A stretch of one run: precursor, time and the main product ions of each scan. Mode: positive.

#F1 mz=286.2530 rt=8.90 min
pk 202.0777 100 | pk 203.0842 18 | pk 286.2531 60

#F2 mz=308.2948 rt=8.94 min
pk 85.0648 6 | pk 202.0777 100 | pk 203.0808 15 | pk 250.1857 5 | pk 290.2167 5 | pk 308.2948 75

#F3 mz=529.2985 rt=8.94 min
pk 97.1012 6 | pk 123.0417 7 | pk 201.0713 4 | pk 202.0777 98 | pk 203.0818 16 | pk 529.2994 100

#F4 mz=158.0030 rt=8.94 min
pk 97.0075 11 | pk 102.0913 11 | pk 106.9919 31 | pk 125.0025 100 | pk 130.0081 10 | pk 148.0184 25 | pk 158.0028 11

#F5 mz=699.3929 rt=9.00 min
pk 95.0853 1 | pk 123.0415 2 | pk 125.0960 1 | pk 202.0777 26 | pk 203.0813 5 | pk 223.0938 1 | pk 429.1714 4 | pk 511.2883 11 | pk 641.2614 2 | pk 681.3812 4 | pk 699.3931 100

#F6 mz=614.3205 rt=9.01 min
pk 202.0777 100 | pk 203.0842 19 | pk 279.2322 6 | pk 353.2697 16 | pk 579.2839 8

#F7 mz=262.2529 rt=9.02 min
pk 202.0777 100 | pk 203.0816 13 | pk 262.2531 100

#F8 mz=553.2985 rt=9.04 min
pk 202.0777 100 | pk 203.0823 22 | pk 553.2981 64

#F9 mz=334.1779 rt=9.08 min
pk 165.0547 100 | pk 166.0580 88 | pk 202.0777 49 | pk 203.0822 7

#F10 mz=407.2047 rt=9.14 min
pk 95.0855 5 | pk 109.1010 4 | pk 123.0806 5 | pk 179.0680 5 | pk 202.0777 100 | pk 203.0816 17 | pk 347.2199 5 | pk 349.1969 5 | pk 407.2043 89

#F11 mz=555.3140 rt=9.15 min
pk 123.0419 8 | pk 202.0777 100 | pk 203.0823 15 | pk 555.3152 89

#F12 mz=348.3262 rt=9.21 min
pk 70.0652 5 | pk 202.0777 100 | pk 203.0828 18 | pk 330.2433 5 | pk 348.3262 60

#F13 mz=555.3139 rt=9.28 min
pk 123.0416 8 | pk 137.0575 3 | pk 181.0837 3 | pk 202.0777 70 | pk 203.0823 12 | pk 322.9213 3 | pk 555.3144 100

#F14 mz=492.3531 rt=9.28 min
pk 109.1012 5 | pk 202.0777 100 | pk 203.0844 15 | pk 285.2985 4

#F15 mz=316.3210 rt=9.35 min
pk 202.0777 100 | pk 203.0843 15 | pk 267.1961 5 | pk 316.3207 53

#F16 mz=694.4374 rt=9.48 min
pk 202.0777 100 | pk 203.0826 15 | pk 497.3480 5

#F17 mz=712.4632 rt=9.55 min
pk 202.0777 100 | pk 203.0819 15 | pk 220.1333 12 | pk 312.1804 7 | pk 550.4101 34 | pk 712.4608 20

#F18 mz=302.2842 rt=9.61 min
pk 88.0758 3 | pk 99.0439 4 | pk 101.0595 3 | pk 106.0861 3 | pk 137.0959 3 | pk 202.0777 71 | pk 203.0820 11 | pk 284.2013 4 | pk 302.2844 100

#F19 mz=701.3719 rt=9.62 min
pk 77.9440 4 | pk 202.0777 100 | pk 203.0840 14 | pk 513.3038 6 | pk 539.3194 10 | pk 539.4426 7 | pk 701.3760 79

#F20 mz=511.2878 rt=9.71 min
pk 69.0698 5 | pk 95.0856 6 | pk 123.0415 4 | pk 125.0964 5 | pk 202.0777 100 | pk 203.0844 15 | pk 511.2891 63

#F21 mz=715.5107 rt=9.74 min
pk 202.0777 100 | pk 203.0825 19 | pk 443.1880 5 | pk 513.3051 17 | pk 715.5106 18

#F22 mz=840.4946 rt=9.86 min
pk 109.1016 4 | pk 125.0962 13 | pk 163.0309 4 | pk 189.1118 18 | pk 202.0777 100 | pk 203.0830 16 | pk 227.1278 48 | pk 245.1384 71 | pk 311.2580 80 | pk 481.3524 90 | pk 629.4189 4

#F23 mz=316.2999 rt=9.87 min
pk 97.0648 3 | pk 109.1013 3 | pk 202.0777 59 | pk 203.0820 10 | pk 316.3001 100

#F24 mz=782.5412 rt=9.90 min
pk 86.9494 5 | pk 202.0777 40 | pk 203.0826 5 | pk 290.2112 12 | pk 308.2212 7 | pk 313.2737 10 | pk 382.2583 7 | pk 620.4884 84 | pk 782.5413 100

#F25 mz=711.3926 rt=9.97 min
pk 137.0462 8 | pk 152.9429 5 | pk 202.0777 100 | pk 203.0819 17 | pk 509.2754 4 | pk 711.3909 54

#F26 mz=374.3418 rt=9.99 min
pk 94.0650 7 | pk 123.1168 4 | pk 202.0777 95 | pk 203.0829 18 | pk 374.3414 100

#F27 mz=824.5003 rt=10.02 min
pk 135.0805 5 | pk 153.0916 4 | pk 170.1178 28 | pk 171.1210 8 | pk 202.0777 100 | pk 203.0817 17 | pk 244.1548 8 | pk 245.1571 5 | pk 313.2738 11 | pk 314.2775 11 | pk 482.3833 18 | pk 483.3874 53 | pk 663.5053 4

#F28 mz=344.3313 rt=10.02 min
pk 89.0597 3 | pk 95.0853 3 | pk 97.0648 3 | pk 202.0777 61 | pk 203.0820 10 | pk 344.3318 100

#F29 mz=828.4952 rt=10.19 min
pk 202.0777 100 | pk 203.0815 20 | pk 213.1123 12 | pk 231.1227 10 | pk 313.2739 18 | pk 469.3529 11

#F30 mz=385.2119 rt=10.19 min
pk 123.0417 9 | pk 137.0574 4 | pk 181.0837 4 | pk 202.0777 54 | pk 203.0837 8 | pk 209.1152 5 | pk 223.1302 13 | pk 235.1309 8 | pk 255.1203 10 | pk 324.3254 8 | pk 349.2348 100 | pk 385.2126 50

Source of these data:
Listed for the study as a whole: Synechococcus, environmental samples
Mass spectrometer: Orbitrap Exploris 480
Material: algal extract only
Method: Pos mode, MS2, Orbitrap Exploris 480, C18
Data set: DOM Interlab Ring Trial LCMS - Lab 26
Repository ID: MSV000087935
